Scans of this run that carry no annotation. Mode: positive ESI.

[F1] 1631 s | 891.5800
342.2790 2
345.2959 3
346.3288 3
505.2609 3
539.4292 5
567.4213 3
606.3976 3
607.3818 5
611.3786 3
624.5392 2
629.5342 23
630.5613 32
631.5678 100
649.6054 4
651.5660 4
671.5211 2
706.6165 6
724.5389 3
750.3277 3
760.7793 2
819.6634 2
831.6950 8
835.6666 2
855.5736 5
856.5948 3
862.5565 7
873.6177 45
874.6520 10

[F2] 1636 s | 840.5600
653.5963 11
654.6094 16
655.5807 100
656.2853 4
822.5994 8

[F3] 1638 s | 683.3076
333.1674 2
594.9503 3
627.4626 3
653.4566 26
665.6577 11
666.3046 100
666.9471 5

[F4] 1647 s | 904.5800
283.1411 6
510.4087 7
538.4960 14
591.6363 7
597.4146 9
604.5182 6
605.6111 8
622.3154 6
629.7481 9
635.4379 7
644.6046 7
667.0483 7
678.8411 7
738.0453 8
785.5369 8
806.5705 8
843.5060 8
848.7919 13
858.4615 6
868.6964 32
869.6686 24
874.9210 11
884.2214 10
885.3109 10
886.6252 100
887.7333 77
889.9390 10
904.5784 62

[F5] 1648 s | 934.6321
527.3868 5
583.3854 3
637.3002 4
639.4865 3
674.5963 2
675.3303 4
693.3228 27
731.4523 22
749.3737 100
787.5012 9
805.3699 27
843.5602 8
861.3748 7
899.6233 12

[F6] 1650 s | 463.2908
327.2261 3
363.2026 35
397.3049 1
409.3031 2
427.3141 40
433.2802 3
445.2795 2
463.2902 100

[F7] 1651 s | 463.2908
196.9411 5
363.1865 77
407.2327 7
427.2942 100
427.9958 5
433.3464 10
445.2862 19
446.2878 3

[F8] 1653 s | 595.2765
239.1729 31
321.9617 23
576.5645 2
578.1968 100

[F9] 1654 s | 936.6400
282.9578 4
528.3154 5
529.3278 3
584.4698 2
638.3407 3
639.3176 4
641.4767 3
675.5466 4
676.5489 26
677.4414 3
693.3928 5
694.3826 18
695.3811 24
732.4606 12
733.4550 25
749.6284 11
750.4858 57
751.4188 100
752.0275 4
788.5172 4
789.5651 13
806.5363 15
807.4865 29
845.5709 12
862.7378 3
863.5620 9
901.6447 20
918.6740 3

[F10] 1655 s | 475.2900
135.0790 3
136.9989 2
155.0091 5
191.1049 2
251.0441 6
291.1118 2
305.1257 2
306.1305 7
307.1072 41
361.1895 9
362.1931 64
363.1958 100
418.2537 9
419.2254 45
419.2686 19

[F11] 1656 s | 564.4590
149.0742 2
171.0604 3
201.1371 2
231.0627 3
232.1215 3
249.0919 4
250.1291 3
270.2242 100
271.2285 6
321.1743 29
332.3468 5
380.2422 3
382.3378 4
392.3618 3
398.1767 5
423.4018 2
457.2222 3
458.1872 11
459.1706 2
477.1195 2
494.3636 3
500.4489 2
503.4890 2
508.3446 7
521.3415 4
528.4000 2
546.4660 80
547.4272 27

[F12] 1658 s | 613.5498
155.0846 5
157.0376 8
169.0880 5
171.0182 10
185.0658 6
187.0607 6
199.0807 8
201.1236 9
203.1079 30
213.1216 6
227.1508 5
241.1376 5
253.2213 11
269.1832 94
271.1832 13
287.1792 24
291.2339 9
309.2547 23
327.2673 68
343.2326 8
345.2563 7
381.2722 13
423.3687 5
501.2421 9
555.3399 7
557.3084 100
595.3770 27
596.3285 12

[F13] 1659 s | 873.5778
127.9356 6
157.9618 5
158.9271 6
184.0718 100
185.0757 9
203.2139 7
236.1615 6
269.2239 16
274.7986 5
283.0161 85
287.2371 7
354.2927 7
408.6541 6
448.2994 6
455.1057 6
512.4869 6
515.3582 6
591.5224 16
703.8335 7

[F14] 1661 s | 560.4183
218.1209 4
235.0919 5
239.1584 6
249.1826 4
251.1695 10
270.2833 4
279.1947 5
291.2797 7
335.2712 5
397.3144 6
417.2416 13
419.3290 7
473.4168 8
474.2759 6
500.3915 24
501.2795 11
503.4249 5
504.3856 59
514.3401 17
516.3669 4
518.3307 5
522.3801 7
524.4230 17
525.4104 16
530.5635 6
532.4670 4
542.3497 100
543.4149 77

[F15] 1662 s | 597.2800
239.2022 20
240.2111 5
241.2157 6
313.3390 3
321.9890 5
322.9983 3
324.0260 13
541.4045 4
578.8320 4
579.6447 21
580.2957 100

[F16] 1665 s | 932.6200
259.1733 19
286.9304 13
534.1849 3
564.5543 5
635.3464 5
637.4726 7
639.5194 5
645.6754 3
672.4692 5
733.5995 3
747.6110 6
785.5671 22
798.6272 3
803.4812 34
841.6245 33
859.3845 33
876.5627 5
879.5422 4
886.7794 4
888.9095 3
894.6725 3
896.5970 8
897.6392 100
898.5184 6
903.5794 5
904.9149 4
914.5770 38
915.6190 37

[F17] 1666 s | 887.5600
133.1385 5
168.1363 5
184.0718 47
197.8813 5
245.7472 5
256.2295 5
269.2239 11
283.0164 100
287.2358 17
341.3015 39
343.2616 13
351.8738 5
375.4199 5
431.1405 6
544.3580 5
587.7260 5
590.7508 5
605.5460 19
627.5192 12
669.7409 6

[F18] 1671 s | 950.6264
543.2778 3
597.2343 3
653.2595 21
691.3613 7
709.2944 74
709.9140 3
747.4429 18
765.3493 100
766.1273 4
803.5047 6
821.3983 14
859.6563 5
877.6162 2
932.5754 3

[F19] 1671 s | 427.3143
327.2218 60
328.2577 1
345.2142 3
371.2295 4
397.3287 9
409.3151 13
410.2632 1
427.3153 100

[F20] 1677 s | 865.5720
184.0749 9
289.1226 3
505.3445 3
510.5717 3
511.4291 5
530.5396 3
541.5249 3
583.3646 3
605.5745 22
607.5567 3
625.6909 3
651.6120 3
652.6153 12
653.5890 5
654.6624 32
655.6906 3
679.5622 8
680.6191 100
764.4904 4
806.5376 3
819.5422 3
821.6074 4
829.6034 6
830.6064 3
831.6933 3
847.0261 6
847.6398 63
848.5207 15

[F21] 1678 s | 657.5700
145.0135 14
159.0186 10
161.0353 9
175.0498 9
185.0613 9
187.0754 9
201.0726 16
202.0770 9
203.0891 25
204.0818 18
215.1149 14
216.1024 11
267.1939 15
268.1802 16
297.2433 14
298.1834 16
315.2068 12
316.2114 13
341.2639 44
342.2545 48
343.2533 12
354.2483 11
371.2647 46
372.2617 75
373.2575 19
582.5404 12
639.4891 13
657.5641 100

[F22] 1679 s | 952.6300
599.3231 4
628.5490 3
641.4705 2
653.5985 5
654.3673 12
655.4163 16
691.4919 4
692.4741 23
693.4036 5
709.3754 11
710.3854 48
711.3766 63
747.4707 2
748.5001 6
749.5132 13
765.4792 5
766.4626 48
767.4432 100
768.3554 3
805.5544 6
811.5836 3
822.5510 9
823.4918 22
861.6384 6
879.5838 4
917.7674 7
934.6891 22
935.6856 4

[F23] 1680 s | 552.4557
195.1314 1
270.2343 3
281.1332 2
298.2819 28
316.2671 2
342.2093 5
496.2815 3
516.4116 1
534.4752 33
535.4522 38
536.1040 2
552.4503 100

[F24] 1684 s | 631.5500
247.2051 2
265.1962 9
267.2012 2
268.2168 2
271.1912 7
272.2019 7
273.2038 2
275.2274 3
289.2073 3
290.2200 3
293.2420 11
321.2353 4
341.2934 71
342.2788 100
343.2749 34
345.2435 8
346.2458 11
347.2753 3
349.2714 6
557.5382 6
613.5883 5
614.3183 4

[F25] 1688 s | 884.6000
183.9954 8
282.9380 16
508.3745 20
510.3937 7
602.6218 5
603.4891 4
616.4871 4
623.6100 5
624.6112 30
625.6137 11
626.6582 5
627.6016 4
628.7791 8
629.6615 5
645.6831 3
656.6319 4
671.5095 9
743.6969 4
769.5329 5
824.6988 6
825.6950 5
830.8375 5
838.4857 4
848.5558 17
849.6685 12
855.6180 10
866.6093 100
867.6202 8

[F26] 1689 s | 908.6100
283.0833 27
284.1795 8
569.3013 5
626.5872 7
627.7379 5
628.5939 5
636.4918 5
647.6683 19
648.6148 100
649.5899 5
650.6171 19
653.7162 5
666.5389 5
711.7961 6
723.6813 8
742.5256 4
748.6017 10
826.4883 4
830.6042 7
833.7008 6
852.6710 4
864.6520 4
872.6677 8
873.6485 15
879.6667 20
882.7954 8
890.5875 76
891.6335 22

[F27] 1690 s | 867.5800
183.9936 9
385.3353 5
563.3354 3
581.3687 4
585.5569 6
605.7005 4
607.6373 8
627.5840 14
651.5872 4
654.5786 4
655.9138 4
656.7234 24
682.6943 25
726.5898 4
729.6067 8
748.5503 3
768.5661 3
769.6690 15
807.5565 5
809.6750 6
815.9483 4
831.6576 9
832.6523 9
833.7620 6
835.5915 4
838.7189 5
849.6006 100
850.5555 14

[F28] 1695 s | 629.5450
271.2121 7
289.2363 3
341.2965 100
342.2864 10
343.2743 4
345.2651 9
612.1283 6

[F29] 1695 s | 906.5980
298.7656 14
301.0486 18
323.9386 11
502.1805 9
538.5985 17
603.6313 11
608.1720 11
645.6160 21
646.6201 26
648.2086 12
666.7543 13
678.6326 10
764.5110 10
800.7068 18
808.7535 10
846.6724 9
847.4697 9
848.6101 10
863.6953 13
870.6008 18
872.5039 10
877.7392 22
878.3981 12
880.6750 18
886.2979 11
888.6194 100
889.8951 35
906.5923 71

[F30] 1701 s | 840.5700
184.0033 3
620.4265 3
627.6489 5
629.5892 3
653.5451 7
654.6138 11
655.6058 100
660.4429 5
804.6093 4
822.6190 22
823.5827 3

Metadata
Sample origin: Homo sapiens
Mass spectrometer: LTQ Orbitrap Velos
Preparation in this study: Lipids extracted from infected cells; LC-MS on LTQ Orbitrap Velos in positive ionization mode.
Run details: material: cells; dose: MOI 5; method: lipidomics, positive ionization, LTQ Orbitrap Velos; time: 48 h post-infection; treatment: icSARS-CoV delta ORF6 mutant infection; strain: 2B4
Dataset: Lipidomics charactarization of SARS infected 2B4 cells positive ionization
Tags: proteomics
Repository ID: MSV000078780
